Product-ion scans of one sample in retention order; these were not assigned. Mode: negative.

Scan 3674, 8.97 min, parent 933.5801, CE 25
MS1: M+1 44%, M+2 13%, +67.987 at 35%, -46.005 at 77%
strong (>30%): 112.9844
medium (5-30%): 180.9722

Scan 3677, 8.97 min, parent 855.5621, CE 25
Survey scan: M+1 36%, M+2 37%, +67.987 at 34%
strong (>30%): 102.9555 305.2486 306.2523 281.2489
medium (5-30%): 795.5700 282.2520
weak (<5%): 814.8350 704.0344 230.2878 224.0737

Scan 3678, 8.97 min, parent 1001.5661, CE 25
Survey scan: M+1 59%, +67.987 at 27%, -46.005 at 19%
strong (>30%): 112.9844
medium (5-30%): 180.9725 248.9600

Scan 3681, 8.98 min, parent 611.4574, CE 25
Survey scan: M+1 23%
strong (>30%): 80.9147 521.1682 441.6647
medium (5-30%): 203.7725 316.7352 164.1680 157.0263 106.9205

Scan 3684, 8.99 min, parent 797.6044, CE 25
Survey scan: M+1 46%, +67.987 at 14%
strong (>30%): 288.2927 737.5829 241.2172
weak (<5%): 466.2946

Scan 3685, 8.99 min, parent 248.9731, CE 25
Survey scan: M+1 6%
strong (>30%): 248.9731
weak (<5%): 112.9841

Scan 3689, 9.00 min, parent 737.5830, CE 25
strong (>30%): 288.2926 241.2169
medium (5-30%): 737.5820 227.2017 677.5330 228.2048
weak (<5%): 466.2924

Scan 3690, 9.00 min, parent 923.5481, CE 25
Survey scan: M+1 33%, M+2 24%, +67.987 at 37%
strong (>30%): 102.9554 112.9845
medium (5-30%): 170.9439 621.6389 670.4128 655.5801 344.8209 550.6079 104.9957
weak (<5%): 133.1463 96.9314

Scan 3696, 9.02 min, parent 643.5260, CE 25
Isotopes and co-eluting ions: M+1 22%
strong (>30%): 112.9843 97.4777
medium (5-30%): 205.4502 639.2862 226.3497 148.6268 164.3260

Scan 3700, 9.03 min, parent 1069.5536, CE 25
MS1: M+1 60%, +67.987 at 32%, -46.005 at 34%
strong (>30%): 112.9843
medium (5-30%): 248.9604 180.9723
weak (<5%): 203.7761 268.0029 415.9457 168.9768 788.7583 480.1775 92.1034

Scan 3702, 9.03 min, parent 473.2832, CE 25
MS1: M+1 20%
strong (>30%): 473.2825
medium (5-30%): 97.4803 361.4032 95.3291 222.7340 207.4467 272.4188 123.7162 214.6420
weak (<5%): 76.7686 110.3643

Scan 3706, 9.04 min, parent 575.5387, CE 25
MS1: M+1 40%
strong (>30%): 529.5331
medium (5-30%): 266.2500 292.3188 419.7295 499.5231 443.0956 402.3006

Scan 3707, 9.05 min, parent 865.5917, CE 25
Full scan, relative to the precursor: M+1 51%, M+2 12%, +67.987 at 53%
strong (>30%): 112.9844

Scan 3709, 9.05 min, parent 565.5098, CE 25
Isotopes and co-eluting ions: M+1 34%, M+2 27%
strong (>30%): 97.4751 97.4814 117.7043 136.3987 421.1984 118.3786

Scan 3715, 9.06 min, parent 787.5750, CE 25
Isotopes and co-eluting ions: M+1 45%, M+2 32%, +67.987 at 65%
strong (>30%): 288.2926 737.5852 241.2172
medium (5-30%): 581.1862 281.2475
weak (<5%): 700.5015 466.2932 606.1286 711.6021 224.0675

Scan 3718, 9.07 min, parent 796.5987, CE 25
strong (>30%): 287.2864 736.5751 241.2174
weak (<5%): 168.0423 466.2937

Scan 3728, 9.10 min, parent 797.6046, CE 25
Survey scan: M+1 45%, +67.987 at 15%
strong (>30%): 288.2926 737.5827 241.2171
medium (5-30%): 466.2940

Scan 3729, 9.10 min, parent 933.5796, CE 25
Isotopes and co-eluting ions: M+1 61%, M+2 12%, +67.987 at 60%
strong (>30%): 112.9844
weak (<5%): 865.5674 180.9722

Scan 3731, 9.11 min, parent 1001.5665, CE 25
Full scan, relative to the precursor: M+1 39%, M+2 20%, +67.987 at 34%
strong (>30%): 112.9844
medium (5-30%): 180.9724
weak (<5%): 637.7755 463.4052 731.1843 131.0581

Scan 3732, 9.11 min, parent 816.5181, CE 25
strong (>30%): 281.2486 267.2330 756.5533
medium (5-30%): 327.2326 748.5298 438.3004 283.2438 303.2325 253.2172 279.2336 293.2497
weak (<5%): 492.3112 168.0433 255.2343

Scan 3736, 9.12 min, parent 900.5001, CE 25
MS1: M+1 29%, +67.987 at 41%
strong (>30%): 301.2176 764.5192 112.9840
medium (5-30%): 283.2647

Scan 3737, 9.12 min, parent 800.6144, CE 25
strong (>30%): 289.2967 288.2919 290.2984 740.5933 241.2169 242.2219
medium (5-30%): 581.2488 243.1638 243.1367 581.3325 421.8703 607.3493

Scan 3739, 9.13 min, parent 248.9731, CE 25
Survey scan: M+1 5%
strong (>30%): 248.9731
weak (<5%): 112.9843

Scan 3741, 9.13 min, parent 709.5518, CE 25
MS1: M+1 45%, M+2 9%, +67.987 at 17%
strong (>30%): 288.2926 241.2171
medium (5-30%): 709.5520
weak (<5%): 438.2629

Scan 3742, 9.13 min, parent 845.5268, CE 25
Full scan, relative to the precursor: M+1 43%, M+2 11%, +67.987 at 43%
strong (>30%): 288.2925 709.5518 241.2168
medium (5-30%): 112.9841 777.5389 438.2650
weak (<5%): 709.6721 140.0109 783.1303 278.3356 92.9266 737.0485 580.7423 117.8902

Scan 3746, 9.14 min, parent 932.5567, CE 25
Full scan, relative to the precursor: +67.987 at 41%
strong (>30%): 864.5675
medium (5-30%): 241.0115 283.2650 112.9838 284.2688 582.3132 152.9957 222.9991 282.2524 96.0651 771.4045 281.2479 654.2609
weak (<5%): 511.3052

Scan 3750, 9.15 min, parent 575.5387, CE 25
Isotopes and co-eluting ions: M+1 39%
strong (>30%): 529.5334 97.4770
medium (5-30%): 474.5977 77.5932 323.8069 85.1750

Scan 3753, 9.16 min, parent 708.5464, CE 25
strong (>30%): 287.2865
medium (5-30%): 241.2169 708.5445 438.2638

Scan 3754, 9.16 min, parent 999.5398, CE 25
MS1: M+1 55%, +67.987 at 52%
strong (>30%): 863.5660
medium (5-30%): 241.0112 419.2560 283.2646 281.2484 581.3110 95.9535 863.4102 667.7231 315.0481 152.9948 115.9882 281.7656
weak (<5%): 189.9565

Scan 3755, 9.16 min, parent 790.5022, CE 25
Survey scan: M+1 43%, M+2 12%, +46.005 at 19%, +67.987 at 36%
strong (>30%): 303.2331 722.5133
medium (5-30%): 267.2330 436.2830 255.2326 730.5417 281.2492
weak (<5%): 241.2171 259.2431 418.2717

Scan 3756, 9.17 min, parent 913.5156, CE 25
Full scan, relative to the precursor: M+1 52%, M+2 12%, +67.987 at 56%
strong (>30%): 288.2922 709.5505 112.9846 241.2162
medium (5-30%): 777.5378 158.0017 289.1317 187.0502

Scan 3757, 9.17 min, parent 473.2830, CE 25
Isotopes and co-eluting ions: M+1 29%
strong (>30%): 473.2823
medium (5-30%): 419.1406
weak (<5%): 77.8704 191.2031 279.0099 309.9495

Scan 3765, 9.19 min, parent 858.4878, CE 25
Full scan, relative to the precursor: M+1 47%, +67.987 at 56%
strong (>30%): 303.2329 722.5140
medium (5-30%): 436.2833 112.9842
weak (<5%): 259.2432 104.9524 303.1964

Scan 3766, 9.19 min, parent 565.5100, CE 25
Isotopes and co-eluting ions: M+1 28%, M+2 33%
strong (>30%): 177.0304 269.2734 93.8709 279.0005 160.8455

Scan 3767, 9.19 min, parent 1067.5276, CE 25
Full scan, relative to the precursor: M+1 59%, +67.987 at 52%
strong (>30%): 863.5662
medium (5-30%): 330.9813 398.9682 283.2643 281.2478 95.9536 832.0125 498.3147 666.8694 170.8189 321.9452 263.1847 176.8636

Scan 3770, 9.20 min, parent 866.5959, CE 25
strong (>30%): 112.9845
medium (5-30%): 241.0112 581.1555 283.2609 281.2490 284.2659 242.0158 282.2509 343.7251 492.7418 138.1384 99.9402 421.2577 285.2692

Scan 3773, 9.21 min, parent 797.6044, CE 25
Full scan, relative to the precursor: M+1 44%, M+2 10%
strong (>30%): 288.2927 737.5825 241.2171
weak (<5%): 466.2939

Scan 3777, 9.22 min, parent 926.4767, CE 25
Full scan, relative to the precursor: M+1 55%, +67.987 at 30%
strong (>30%): 303.2333 722.5133 112.9843
medium (5-30%): 436.2836 288.0261
weak (<5%): 436.8632 204.1478 236.9353 236.7834 252.0766 111.9909 300.0496

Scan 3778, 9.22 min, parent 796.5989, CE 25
strong (>30%): 287.2865 241.2168
medium (5-30%): 736.5801 267.2339 318.9195 430.9129 406.8449 312.1882 250.0070 279.1333

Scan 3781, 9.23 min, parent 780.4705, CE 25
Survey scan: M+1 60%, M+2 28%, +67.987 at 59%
strong (>30%): 303.2332 780.4723
medium (5-30%): 722.5112 436.2863 325.3616 721.3107 215.9931

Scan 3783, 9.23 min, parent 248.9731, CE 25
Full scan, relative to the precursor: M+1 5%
strong (>30%): 248.9731
weak (<5%): 112.9844

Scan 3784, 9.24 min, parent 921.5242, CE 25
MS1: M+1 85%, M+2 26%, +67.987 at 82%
strong (>30%): 863.5615
medium (5-30%): 241.0132 853.4750 283.2630 617.5276 571.3203 146.9571

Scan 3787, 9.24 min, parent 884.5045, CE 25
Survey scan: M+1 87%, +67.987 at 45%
strong (>30%): 329.2488 748.5297 112.9842
medium (5-30%): 303.2325 436.2830 816.5295 228.2714 98.8964 199.8891

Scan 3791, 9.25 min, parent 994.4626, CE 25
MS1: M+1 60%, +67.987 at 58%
strong (>30%): 722.5150 303.2336 112.9846 790.5002
medium (5-30%): 946.6472 149.0690 507.1298 78.9679 89.9537 92.1033

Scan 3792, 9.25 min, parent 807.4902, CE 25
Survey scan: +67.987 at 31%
strong (>30%): 303.2339 581.0966 330.2542 807.4836
medium (5-30%): 329.2496 581.1798

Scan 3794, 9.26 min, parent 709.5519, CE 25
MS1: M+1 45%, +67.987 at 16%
strong (>30%): 288.2926 241.2170
medium (5-30%): 709.5524 438.2639
weak (<5%): 288.2598

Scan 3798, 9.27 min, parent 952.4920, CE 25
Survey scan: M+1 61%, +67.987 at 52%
strong (>30%): 748.5284 329.2481 112.9845 303.2341
medium (5-30%): 816.5176 462.3004 408.2313 550.7754 814.4067 119.9841 551.5284 679.6969

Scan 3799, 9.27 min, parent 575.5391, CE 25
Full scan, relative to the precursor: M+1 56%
strong (>30%): 529.5383 438.4016 361.4373 170.9164

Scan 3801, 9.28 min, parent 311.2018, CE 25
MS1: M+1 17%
strong (>30%): 311.1995 174.9551
medium (5-30%): 149.0963 246.1198
weak (<5%): 257.7543

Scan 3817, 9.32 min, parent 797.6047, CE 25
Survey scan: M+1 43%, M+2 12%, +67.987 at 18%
strong (>30%): 288.2927 241.2171 737.5827
medium (5-30%): 466.2955

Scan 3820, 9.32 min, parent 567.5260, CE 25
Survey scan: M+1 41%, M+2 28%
strong (>30%): 97.4780
medium (5-30%): 549.6774 485.3778 89.7800 154.8457

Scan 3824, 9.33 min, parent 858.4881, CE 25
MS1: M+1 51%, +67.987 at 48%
strong (>30%): 303.2329 722.5109
medium (5-30%): 112.9841 162.2062 383.0935 253.8196 167.1362 242.2964 293.8293 293.3281 130.9588

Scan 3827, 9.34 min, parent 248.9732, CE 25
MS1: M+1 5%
strong (>30%): 248.9731
weak (<5%): 112.9844

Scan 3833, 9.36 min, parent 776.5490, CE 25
strong (>30%): 716.5812
medium (5-30%): 168.0421 330.2527 253.2171 78.9574
weak (<5%): 255.2333 776.5600 281.2491 165.8058 177.0760

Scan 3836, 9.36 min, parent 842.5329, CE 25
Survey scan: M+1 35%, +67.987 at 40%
strong (>30%): 329.2491 279.2323
medium (5-30%): 580.8796 774.5422 580.9707 281.2479 293.2490 782.5768 646.6317 306.7802

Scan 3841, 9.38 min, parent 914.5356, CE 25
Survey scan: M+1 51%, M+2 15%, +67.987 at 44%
strong (>30%): 112.9844
medium (5-30%): 180.9725

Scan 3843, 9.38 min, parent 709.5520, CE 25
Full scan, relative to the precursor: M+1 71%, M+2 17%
strong (>30%): 288.2929 241.2168
medium (5-30%): 709.5518 438.2629 564.7797 521.4207 469.6660 410.8755 110.1018

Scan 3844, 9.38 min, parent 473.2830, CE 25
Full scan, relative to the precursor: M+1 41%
strong (>30%): 473.2819
medium (5-30%): 300.6835 118.9936 196.8087

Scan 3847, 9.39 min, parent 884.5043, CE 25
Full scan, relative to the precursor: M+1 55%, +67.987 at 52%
strong (>30%): 748.5242 329.2481 112.9838 303.2331 581.0977
medium (5-30%): 581.1710 89.9700 328.9860

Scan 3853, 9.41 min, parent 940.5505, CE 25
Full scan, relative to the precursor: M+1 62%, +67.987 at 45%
strong (>30%): 112.9843
medium (5-30%): 180.9724

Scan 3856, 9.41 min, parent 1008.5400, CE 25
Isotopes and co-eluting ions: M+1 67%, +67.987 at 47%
strong (>30%): 112.9843
medium (5-30%): 180.9723
weak (<5%): 248.9602

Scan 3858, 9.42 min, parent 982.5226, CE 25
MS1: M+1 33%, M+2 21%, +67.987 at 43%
strong (>30%): 112.9843
medium (5-30%): 581.0568 581.1388 721.7203 360.8003 178.0719 742.7203

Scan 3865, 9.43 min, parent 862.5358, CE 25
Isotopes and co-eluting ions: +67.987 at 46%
strong (>30%): 102.9555
weak (<5%): 726.5392 498.2912 619.0223 657.9479 177.8880

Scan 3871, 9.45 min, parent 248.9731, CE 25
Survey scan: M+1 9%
strong (>30%): 248.9731
weak (<5%): 249.0268 248.9196 249.0158

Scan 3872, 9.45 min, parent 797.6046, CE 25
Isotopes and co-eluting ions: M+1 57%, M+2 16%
strong (>30%): 288.2926 241.2169 737.5840
medium (5-30%): 281.2481 255.2326 466.2939 745.5526
weak (<5%): 282.2528 168.0424

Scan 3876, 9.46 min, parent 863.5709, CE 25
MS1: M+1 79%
strong (>30%): 863.5651 102.9556 281.2487 283.2634
medium (5-30%): 241.0112 419.2564 581.3107 152.9951 223.0017 78.9573 317.9422 772.9599 196.2125 232.9806

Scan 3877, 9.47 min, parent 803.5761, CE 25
strong (>30%): 281.2480 430.3462 98.1012 132.8724

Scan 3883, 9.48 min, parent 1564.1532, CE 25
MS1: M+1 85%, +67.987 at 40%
strong (>30%): 281.2485 744.5548 255.2330
medium (5-30%): 97.4761
weak (<5%): 480.3102 82.7299 804.5742 281.2802

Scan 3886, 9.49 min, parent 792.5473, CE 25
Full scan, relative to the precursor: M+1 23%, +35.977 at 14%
strong (>30%): 328.2369 284.2709 327.2333 792.5466 303.2332 283.2649 329.2386
medium (5-30%): 285.2712 283.2388 284.2417 279.2319 140.0112 724.5314 331.2636

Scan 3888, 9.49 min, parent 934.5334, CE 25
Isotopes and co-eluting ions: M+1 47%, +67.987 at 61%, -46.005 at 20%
strong (>30%): 174.9553
medium (5-30%): 146.9602 383.2525
weak (<5%): 317.0223 265.8277 165.1379

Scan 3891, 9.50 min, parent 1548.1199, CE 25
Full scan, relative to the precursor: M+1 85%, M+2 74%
strong (>30%): 701.5128 283.2645 788.5477 419.2573 152.9949 281.2483 581.1282
medium (5-30%): 581.0444 97.4753 97.4809 417.2401 1505.7954 1157.3756 437.2642

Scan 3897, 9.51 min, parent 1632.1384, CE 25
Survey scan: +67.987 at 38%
strong (>30%): 112.9843
medium (5-30%): 97.4748 97.4813 744.5421 281.2505 534.8586
weak (<5%): 886.1452 91.7883 101.9159 75.7819 109.2450 108.5284 94.6934

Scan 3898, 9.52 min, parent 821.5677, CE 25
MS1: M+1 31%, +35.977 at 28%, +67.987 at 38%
strong (>30%): 281.2487 282.2521 771.5734
medium (5-30%): 710.4109 244.8510 281.9695 231.7414 178.1676 75.9319 401.4673 411.0414

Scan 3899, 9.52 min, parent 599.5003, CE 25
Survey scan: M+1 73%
strong (>30%): 97.4751 97.4818 364.3799 92.4299

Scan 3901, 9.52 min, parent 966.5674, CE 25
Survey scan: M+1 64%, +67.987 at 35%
strong (>30%): 112.9844
weak (<5%): 258.2485 206.9721 168.8130 180.9723 487.8642 667.7864 88.0793

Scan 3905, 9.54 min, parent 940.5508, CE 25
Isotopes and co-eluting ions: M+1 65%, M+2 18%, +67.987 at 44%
strong (>30%): 112.9844
weak (<5%): 180.9728

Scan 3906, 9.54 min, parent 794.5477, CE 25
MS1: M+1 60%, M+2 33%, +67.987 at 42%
strong (>30%): 281.2486 255.2327 744.5563
medium (5-30%): 303.2328 283.2643 480.3100
weak (<5%): 281.2800 253.2171 744.4366 168.0425

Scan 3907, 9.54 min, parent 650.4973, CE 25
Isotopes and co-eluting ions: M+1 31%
strong (>30%): 112.9843
weak (<5%): 111.8615 646.7935 138.9067 225.0125

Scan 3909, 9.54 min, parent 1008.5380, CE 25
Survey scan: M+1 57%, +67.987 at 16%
strong (>30%): 112.9844
medium (5-30%): 180.9723
weak (<5%): 248.9606 606.9545 936.2258 391.3337

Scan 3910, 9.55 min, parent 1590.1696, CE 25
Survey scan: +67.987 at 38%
strong (>30%): 281.2486 744.5581
medium (5-30%): 770.5677 255.2332 97.4804 281.2800
weak (<5%): 253.2170 312.3640 1252.3185 933.8458 612.1134

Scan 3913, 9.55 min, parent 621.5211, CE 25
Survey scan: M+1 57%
strong (>30%): 84.0076
medium (5-30%): 143.0213 125.0301 114.1077

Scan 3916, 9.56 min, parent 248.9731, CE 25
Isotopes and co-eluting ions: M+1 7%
strong (>30%): 248.9732
weak (<5%): 248.9192 249.0266

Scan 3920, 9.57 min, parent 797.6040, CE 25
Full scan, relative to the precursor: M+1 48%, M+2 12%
strong (>30%): 288.2926 241.2170 737.5839
medium (5-30%): 281.2489
weak (<5%): 282.2520 255.2326 745.5535 288.2597

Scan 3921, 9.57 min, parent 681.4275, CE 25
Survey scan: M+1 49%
strong (>30%): 103.9184 681.4268 635.4213 397.1914 541.3874
medium (5-30%): 185.9489 151.9406 87.9235 357.1971 119.9999 550.8727 332.6967 415.2047

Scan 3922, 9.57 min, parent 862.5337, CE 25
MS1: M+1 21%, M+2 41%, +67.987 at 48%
strong (>30%): 102.9555
weak (<5%): 414.6857 78.0195 79.9974 163.9392

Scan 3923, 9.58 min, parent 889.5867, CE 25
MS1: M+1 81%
strong (>30%): 889.5811 307.2645 102.9555 283.2644 241.0113
medium (5-30%): 419.2567 129.9742 581.3101 223.0012 152.9949
weak (<5%): 287.1793 429.3314 78.9571 147.9127

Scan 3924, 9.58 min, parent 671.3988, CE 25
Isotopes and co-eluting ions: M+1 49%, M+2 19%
strong (>30%): 103.9184 671.4016 581.0820 181.0777 391.1544 175.9207 579.3874 134.1712 187.1127

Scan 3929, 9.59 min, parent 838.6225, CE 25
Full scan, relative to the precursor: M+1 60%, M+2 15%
strong (>30%): 255.2328 778.5934
medium (5-30%): 301.2171 281.2488 540.3682
weak (<5%): 305.2504

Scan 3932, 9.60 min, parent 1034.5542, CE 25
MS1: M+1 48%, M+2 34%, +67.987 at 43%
strong (>30%): 112.9844
medium (5-30%): 248.9600 180.9728
weak (<5%): 634.5201 758.3506 330.0073 300.2227 389.8911 277.7361 107.9176

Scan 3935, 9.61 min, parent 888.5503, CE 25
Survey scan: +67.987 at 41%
strong (>30%): 102.9555
medium (5-30%): 581.0880 281.2480 581.1651 128.9579
weak (<5%): 351.2115 302.0747

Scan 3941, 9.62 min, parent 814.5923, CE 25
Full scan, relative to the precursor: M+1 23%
strong (>30%): 305.2486 754.5726 727.5277
medium (5-30%): 152.9952 309.2788 281.2495 445.2726 279.2325 417.2447 283.2657 419.2561 425.0208 727.6360 93.0162

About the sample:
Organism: Homo sapiens
MS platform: Thermo Q Exactive Orbitrap
Run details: a blank or control run
Study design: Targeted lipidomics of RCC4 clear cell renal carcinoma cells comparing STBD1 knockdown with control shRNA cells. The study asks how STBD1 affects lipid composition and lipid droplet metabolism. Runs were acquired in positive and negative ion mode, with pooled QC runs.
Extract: methanol-chloroform lipid extraction
Strain: RCC4
Genotype: control shRNA (shNC)
Medium: DMEM with 10% fetal bovine serum
Material: renal cancer cells
Method: negative ion mode
Project: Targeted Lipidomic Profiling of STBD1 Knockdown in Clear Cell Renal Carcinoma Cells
